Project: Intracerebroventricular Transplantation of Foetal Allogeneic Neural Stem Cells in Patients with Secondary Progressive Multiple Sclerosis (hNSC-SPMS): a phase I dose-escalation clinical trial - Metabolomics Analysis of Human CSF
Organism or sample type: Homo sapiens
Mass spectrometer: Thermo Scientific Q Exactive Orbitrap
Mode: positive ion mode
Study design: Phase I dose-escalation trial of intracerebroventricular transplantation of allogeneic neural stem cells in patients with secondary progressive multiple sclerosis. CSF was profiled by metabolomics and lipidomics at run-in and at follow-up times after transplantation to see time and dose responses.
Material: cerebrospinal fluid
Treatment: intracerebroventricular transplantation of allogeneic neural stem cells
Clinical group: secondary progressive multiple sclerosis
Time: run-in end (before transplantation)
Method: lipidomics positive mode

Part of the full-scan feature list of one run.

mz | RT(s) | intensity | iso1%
304.2611 | 133 | 1.6e5 | -
331.2835 | 133 | 1.4e5 | -
259.1900 | 133 | 4.8e4 | -
667.1765 | 134 | 1.3e5 | -
572.1491 | 134 | 6.2e4 | -
279.2317 | 134 | 4.8e4 | -
148.1330 | 134 | 3.7e4 | -
273.1673 | 134 | 3.6e4 | -
169.1335 | 135 | 4.5e4 | -
197.1286 | 135 | 3.2e4 | -
522.2042 | 136 | 1.9e5 | -
238.0778 | 136 | 1.2e5 | -
506.0877 | 136 | 1.1e5 | -
545.0799 | 136 | 1.0e5 | -
515.1022 | 136 | 8.6e4 | -
181.0711 | 136 | 8.4e4 | -
526.0942 | 136 | 6.9e4 | -
509.1904 | 136 | 4.3e4 | -
250.1777 | 136 | 3.9e4 | -
412.0936 | 136 | 3.4e4 | -
360.3235 | 138 | 1.4e5 | -
321.3153 | 138 | 8.0e4 | -
521.1171 | 138 | 5.2e4 | -
379.2818 | 138 | 4.3e4 | -
688.1594 | 139 | 9.5e4 | -
709.1456 | 139 | 5.9e4 | -
226.1092 | 139 | 3.3e4 | -
391.0906 | 140 | 2.4e5 | 23
341.0169 | 140 | 2.3e5 | 24
605.1779 | 140 | 2.3e5 | 49
401.0753 | 140 | 2.1e5 | -
487.1669 | 140 | 1.7e5 | 46
561.0979 | 140 | 1.7e5 | 40
547.1180 | 140 | 1.5e5 | 42
326.9644 | 140 | 1.5e5 | -
419.3154 | 140 | 1.3e5 | 25
627.1606 | 140 | 1.2e5 | -
419.0854 | 140 | 1.0e5 | -
382.0438 | 140 | 9.7e4 | -
475.1853 | 140 | 9.3e4 | -
567.1189 | 140 | 8.7e4 | -
491.1252 | 140 | 8.5e4 | -
344.9763 | 140 | 8.0e4 | -
433.0471 | 140 | 7.7e4 | -
695.0946 | 140 | 7.7e4 | 68
433.0653 | 140 | 6.1e4 | -
433.0838 | 140 | 5.5e4 | -
655.1029 | 140 | 5.0e4 | -
450.1647 | 140 | 4.7e4 | -
155.1179 | 140 | 2.7e4 | -
415.3412 | 141 | 9.3e4 | -
324.9860 | 141 | 5.4e4 | -
363.2531 | 141 | 4.9e4 | -
156.1020 | 141 | 3.9e4 | -
186.1489 | 141 | 2.7e4 | -
577.1259 | 143 | 1.5e5 | 51
655.1318 | 143 | 7.0e4 | -
334.3105 | 143 | 5.4e4 | -
433.3315 | 145 | 4.9e4 | -
305.1101 | 145 | 2.7e4 | -
381.2975 | 148 | 6.4e4 | -
277.1757 | 148 | 2.4e4 | -
573.1468 | 149 | 8.6e4 | -
596.2235 | 149 | 7.8e4 | 51
551.1652 | 149 | 5.0e4 | -
655.1685 | 149 | 3.7e4 | -
344.9853 | 149 | 2.2e4 | -
336.3260 | 150 | 1.6e5 | 25
447.3468 | 150 | 1.5e5 | 28
521.1836 | 150 | 4.3e4 | -
505.1056 | 150 | 4.2e4 | -
319.2995 | 150 | 2.5e4 | -
154.1201 | 150 | 2.1e4 | -
210.1490 | 150 | 2.0e4 | -
429.2402 | 152 | 2.3e5 | 26
583.1546 | 152 | 2.2e5 | 49
436.3422 | 152 | 2.2e5 | 27
671.1984 | 152 | 1.8e5 | 56
655.1942 | 152 | 1.5e5 | 63
613.1459 | 152 | 1.3e5 | -
563.0744 | 152 | 1.2e5 | 51
803.5423 | 152 | 9.4e4 | -
475.0032 | 152 | 9.2e4 | -
579.1960 | 152 | 5.4e4 | -
491.0347 | 152 | 5.4e4 | -
464.3734 | 152 | 4.9e4 | -
716.2282 | 152 | 4.7e4 | 54
581.1019 | 152 | 4.6e4 | -
495.2698 | 152 | 4.6e4 | -
190.0499 | 152 | 4.0e4 | -
406.1382 | 152 | 2.4e4 | -
181.0717 | 152 | 2.2e4 | -
212.1284 | 152 | 2.0e4 | -
251.1279 | 153 | 1.2e5 | -
667.1765 | 153 | 1.1e5 | 68
723.1424 | 153 | 1.1e5 | 74
730.2445 | 153 | 9.9e4 | 58
261.1485 | 153 | 9.3e4 | -
492.4048 | 153 | 7.2e4 | -
685.1857 | 153 | 5.6e4 | -
686.1832 | 153 | 4.2e4 | -
247.1665 | 153 | 3.0e4 | -
128.1072 | 153 | 2.8e4 | -
450.3576 | 153 | 2.7e4 | -
343.0891 | 153 | 2.1e4 | -
259.1905 | 154 | 6.7e4 | -
687.1836 | 154 | 3.9e4 | -
204.1166 | 154 | 2.6e4 | -
521.1179 | 154 | 2.5e4 | -
184.1334 | 154 | 2.3e4 | -
188.1283 | 156 | 2.1e4 | -
226.1439 | 157 | 2.1e4 | -
208.1335 | 157 | 1.9e4 | -
172.0969 | 157 | 1.9e4 | -
227.2005 | 157 | 1.8e4 | -
404.9931 | 157 | 1.8e4 | -
245.1861 | 157 | 1.6e4 | -
688.1601 | 158 | 8.9e4 | 70
312.3263 | 158 | 6.3e4 | -
285.2425 | 158 | 2.0e4 | -
199.1443 | 158 | 1.6e4 | -
360.3239 | 160 | 2.2e5 | 21
321.3155 | 160 | 1.0e5 | -
396.3950 | 160 | 5.1e4 | -
672.2167 | 160 | 2.5e4 | -
203.0766 | 160 | 1.8e4 | -
683.2370 | 161 | 1.3e5 | 59
368.4253 | 161 | 4.7e4 | -
419.3158 | 162 | 1.5e5 | 28
632.1922 | 162 | 6.7e4 | 34
781.1898 | 162 | 3.8e4 | -
782.1894 | 162 | 3.6e4 | -
477.3689 | 162 | 2.9e4 | -
441.2973 | 162 | 2.8e4 | -
780.1903 | 163 | 3.7e4 | -
432.2373 | 163 | 1.6e4 | -
671.2459 | 165 | 2.3e4 | -
507.2860 | 165 | 1.7e4 | -
190.1439 | 165 | 1.7e4 | -
449.1154 | 165 | 1.4e4 | -
762.1800 | 166 | 1.8e5 | 67
366.3734 | 166 | 1.3e5 | 27
473.2649 | 166 | 7.6e4 | -
433.3316 | 166 | 4.6e4 | -
459.2855 | 166 | 3.0e4 | -
598.2007 | 166 | 1.9e4 | -
614.1635 | 166 | 1.7e4 | -
207.1494 | 166 | 1.6e4 | -
519.3435 | 167 | 2.8e4 | -
154.1231 | 167 | 1.4e4 | -
891.2776 | 169 | 1.2e5 | 72
850.2508 | 169 | 8.8e4 | 67
716.2290 | 169 | 3.9e4 | 57
445.2335 | 169 | 1.9e4 | -
159.1130 | 169 | 1.5e4 | -
340.3577 | 170 | 4.0e4 | -
399.2281 | 170 | 1.8e4 | -
194.1179 | 170 | 1.6e4 | -
447.3471 | 171 | 2.0e5 | 30
505.4005 | 171 | 5.9e4 | 36
469.3291 | 171 | 3.1e4 | -
425.3630 | 173 | 3.3e4 | -
461.3623 | 174 | 2.4e4 | -
474.2684 | 174 | 2.1e4 | -
222.0552 | 175 | 1.8e4 | -
202.0562 | 175 | 1.6e4 | -
610.1844 | 176 | 1.6e4 | -
206.0276 | 178 | 2.8e4 | -
547.2254 | 178 | 1.8e4 | -
264.1722 | 179 | 1.5e5 | -
179.0766 | 179 | 5.5e4 | -
758.5699 | 179 | 4.6e4 | -
361.0415 | 179 | 3.2e4 | -
551.6325 | 179 | 2.7e4 | -
157.9748 | 179 | 1.7e4 | -
326.0937 | 180 | 1.1e5 | -
142.0350 | 180 | 5.7e4 | -
394.3465 | 180 | 4.6e4 | -
205.1172 | 180 | 2.4e4 | -
246.1439 | 180 | 2.3e4 | -
246.1371 | 182 | 1.5e5 | 11
261.1550 | 182 | 6.7e4 | -
140.9858 | 182 | 5.9e4 | -
328.0908 | 182 | 3.5e4 | -
198.9892 | 182 | 2.3e4 | -
348.1236 | 182 | 2.0e4 | -
187.0829 | 182 | 1.8e4 | -
507.2858 | 182 | 1.7e4 | -
265.1320 | 182 | 1.6e4 | -
260.0808 | 183 | 4.3e4 | -
202.1290 | 183 | 3.8e4 | -
279.1118 | 183 | 3.8e4 | -
242.1238 | 183 | 3.3e4 | -
284.0466 | 183 | 2.4e4 | -
227.0562 | 183 | 2.1e4 | -
360.0438 | 183 | 1.9e4 | -
237.0647 | 183 | 1.9e4 | -
367.0704 | 184 | 6.9e4 | 34
160.0168 | 184 | 3.6e4 | -
200.0232 | 184 | 2.5e4 | -
197.0221 | 184 | 2.1e4 | -
175.0643 | 186 | 6.5e4 | -
261.1205 | 186 | 4.3e4 | -
223.1212 | 186 | 3.8e4 | -
221.1599 | 186 | 3.7e4 | -
282.0136 | 186 | 2.5e4 | -
187.0565 | 186 | 2.3e4 | -
198.0802 | 186 | 2.1e4 | -
156.0333 | 186 | 1.9e4 | -
379.0749 | 186 | 1.8e4 | -
198.0439 | 186 | 1.8e4 | -
361.1022 | 187 | 1.8e5 | 24
177.0436 | 187 | 1.5e5 | -
219.0302 | 187 | 1.4e5 | -
265.1681 | 187 | 1.3e5 | 16
303.0778 | 187 | 8.8e4 | 34
342.0713 | 187 | 8.7e4 | 21
319.0554 | 187 | 8.3e4 | -
158.0490 | 187 | 6.0e4 | -
221.0872 | 187 | 5.2e4 | -
383.0477 | 187 | 4.5e4 | -
216.0909 | 187 | 4.4e4 | -
181.0146 | 187 | 4.2e4 | -
176.9832 | 187 | 3.9e4 | -
322.9901 | 187 | 3.6e4 | -
285.0665 | 187 | 3.4e4 | -
222.0051 | 187 | 3.1e4 | -
220.0278 | 187 | 2.7e4 | -
239.1260 | 187 | 2.3e4 | -
183.0106 | 187 | 2.2e4 | -
265.1751 | 187 | 2.2e4 | -
186.0857 | 187 | 2.2e4 | -
162.0666 | 187 | 2.0e4 | -
241.0263 | 187 | 2.0e4 | -
277.1328 | 187 | 2.0e4 | -
380.0728 | 187 | 2.0e4 | -
331.1071 | 187 | 1.8e4 | -
225.0090 | 187 | 1.6e4 | -
279.1481 | 188 | 1.9e5 | 13
199.0013 | 188 | 1.5e5 | -
159.0328 | 188 | 8.1e4 | -
200.9968 | 188 | 6.9e4 | -
241.0360 | 188 | 6.8e4 | -
184.0569 | 188 | 4.8e4 | -
303.1140 | 188 | 4.7e4 | -
327.0951 | 188 | 3.6e4 | -
205.0671 | 188 | 3.1e4 | -
195.0542 | 188 | 3.0e4 | -
325.0233 | 188 | 2.9e4 | -
240.9864 | 188 | 2.6e4 | -
260.0568 | 188 | 2.4e4 | -
610.1839 | 188 | 2.4e4 | -
300.0243 | 188 | 2.3e4 | -
258.9978 | 188 | 2.2e4 | -
358.0489 | 188 | 2.1e4 | -
203.0880 | 189 | 1.9e5 | -
301.0447 | 189 | 7.8e4 | -
139.9880 | 189 | 7.4e4 | -
237.1375 | 189 | 6.9e4 | -
201.0973 | 189 | 6.4e4 | -
205.0858 | 189 | 4.6e4 | -
241.1227 | 189 | 4.1e4 | -
226.1093 | 189 | 2.3e4 | -
182.0665 | 189 | 2.1e4 | -
183.0480 | 189 | 2.1e4 | -
238.0612 | 189 | 2.0e4 | -
347.0962 | 189 | 2.0e4 | -
319.0176 | 189 | 1.8e4 | -
750.5583 | 191 | 1.3e5 | 49
218.1066 | 191 | 1.1e5 | -
680.4805 | 191 | 7.2e4 | 46
175.9854 | 191 | 2.3e4 | -
163.0636 | 191 | 2.3e4 | -
260.1535 | 192 | 6.7e4 | -
764.5741 | 192 | 5.3e4 | 52
228.0829 | 192 | 3.3e4 | -
361.0774 | 192 | 2.9e4 | -
201.1085 | 192 | 2.7e4 | -
319.0918 | 192 | 2.7e4 | -
364.0765 | 192 | 2.2e4 | -
224.0979 | 192 | 1.9e4 | -
230.1752 | 192 | 1.9e4 | -
258.1016 | 192 | 1.7e4 | -
247.1140 | 193 | 7.1e4 | -
512.5041 | 193 | 6.6e4 | -
218.0324 | 193 | 6.6e4 | -
204.0902 | 193 | 5.9e4 | -
244.1146 | 193 | 3.5e4 | -
141.9835 | 193 | 3.3e4 | -
219.1443 | 193 | 3.2e4 | -
200.0344 | 193 | 3.0e4 | -
377.0798 | 193 | 2.7e4 | -
161.0408 | 193 | 2.4e4 | -
303.0527 | 193 | 2.3e4 | -
317.0223 | 193 | 2.2e4 | -
179.0478 | 193 | 2.2e4 | -
323.0771 | 193 | 2.2e4 | -
161.0144 | 193 | 2.0e4 | -
221.0447 | 193 | 1.9e4 | -
263.1453 | 195 | 1.3e5 | -
550.6288 | 195 | 1.1e5 | 45
158.0127 | 195 | 7.8e4 | -
177.0800 | 195 | 5.8e4 | -
263.0917 | 195 | 4.5e4 | -
199.0756 | 195 | 4.1e4 | -
217.0750 | 195 | 2.3e4 | -
160.1333 | 195 | 1.7e4 | -
206.0875 | 195 | 1.7e4 | -
220.0944 | 196 | 6.1e4 | -
244.0607 | 196 | 3.5e4 | -
266.1449 | 196 | 3.3e4 | -
217.1113 | 196 | 3.1e4 | -
346.1011 | 196 | 2.7e4 | -
348.0988 | 196 | 2.5e4 | -
176.0232 | 196 | 2.4e4 | -
206.0624 | 196 | 1.9e4 | -
155.9955 | 196 | 1.7e4 | -
551.5036 | 197 | 4.1e4 | -
279.1844 | 197 | 3.6e4 | -
221.0987 | 197 | 3.5e4 | -
203.0340 | 197 | 2.9e4 | -
258.1380 | 197 | 2.7e4 | -
247.0889 | 197 | 1.7e4 | -
540.5355 | 199 | 9.0e4 | -
345.0996 | 199 | 6.7e4 | -
601.4868 | 199 | 3.4e4 | -
277.1688 | 199 | 3.2e4 | -
237.1011 | 200 | 5.6e4 | -
259.0967 | 200 | 2.4e4 | -
260.0919 | 200 | 2.0e4 | -
547.2249 | 200 | 1.8e4 | -
579.5349 | 201 | 8.9e4 | -
614.5721 | 201 | 6.5e4 | -
279.1231 | 201 | 3.2e4 | -
219.0654 | 203 | 5.3e4 | -
496.3401 | 203 | 1.7e4 | -
568.5665 | 204 | 5.0e4 | -
221.1346 | 204 | 2.3e4 | -
236.0726 | 204 | 2.0e4 | -
642.6031 | 205 | 6.9e4 | -
656.5824 | 205 | 4.0e4 | -
266.1198 | 205 | 3.5e4 | -
738.5913 | 205 | 3.1e4 | -
647.4588 | 206 | 1.1e5 | 57
607.5659 | 206 | 6.6e4 | -
235.1219 | 206 | 6.5e4 | -
694.9875 | 206 | 3.1e4 | -
776.2323 | 206 | 2.1e4 | -
515.0078 | 208 | 5.4e4 | -
202.0675 | 208 | 2.0e4 | -
1129.3159 | 209 | 4.7e4 | 98
684.6129 | 209 | 3.4e4 | -
148.1333 | 209 | 1.6e4 | -
660.6141 | 210 | 1.3e5 | 49
363.1566 | 210 | 4.2e4 | -
471.2144 | 210 | 4.0e4 | -
282.1226 | 210 | 1.7e4 | -
431.0686 | 210 | 1.7e4 | -
1203.3370 | 212 | 3.4e4 | 116
1202.3354 | 212 | 2.7e4 | -
239.0757 | 212 | 2.4e4 | -
441.1895 | 212 | 2.1e4 | -
222.0649 | 212 | 1.8e4 | -
496.4208 | 212 | 1.8e4 | -
188.1282 | 212 | 1.6e4 | -
727.6815 | 213 | 6.8e4 | 59
685.6362 | 213 | 3.3e4 | 50
699.6495 | 213 | 2.7e4 | -
239.1008 | 213 | 2.2e4 | -
156.0422 | 213 | 2.1e4 | -
453.2248 | 213 | 2.1e4 | -
144.1020 | 213 | 2.1e4 | -
381.1672 | 214 | 1.6e5 | 24
423.2141 | 214 | 9.3e4 | -
483.2719 | 214 | 7.1e4 | -
203.0627 | 214 | 4.0e4 | -
297.2425 | 214 | 1.9e4 | -
441.2248 | 216 | 1.8e5 | 28
448.9785 | 216 | 8.9e4 | -
530.9818 | 216 | 7.3e4 | -
546.9557 | 216 | 6.9e4 | -
464.9526 | 216 | 6.5e4 | -
674.6298 | 216 | 4.6e4 | 52
562.9294 | 216 | 4.1e4 | -
628.9586 | 216 | 4.0e4 | -
218.9433 | 216 | 3.9e4 | -
366.9755 | 216 | 3.5e4 | -
480.9265 | 216 | 3.0e4 | -
382.9494 | 216 | 2.8e4 | -
710.9614 | 216 | 2.2e4 | -
432.2371 | 216 | 1.4e4 | -
768.7070 | 217 | 7.2e4 | -
794.7224 | 217 | 2.9e4 | -
316.9203 | 217 | 2.6e4 | -
657.6045 | 217 | 2.3e4 | -
142.1227 | 217 | 2.2e4 | -
782.7228 | 218 | 5.6e4 | -
559.4937 | 218 | 2.4e4 | -
769.6737 | 219 | 1.2e5 | 67
796.7383 | 219 | 9.3e4 | 56
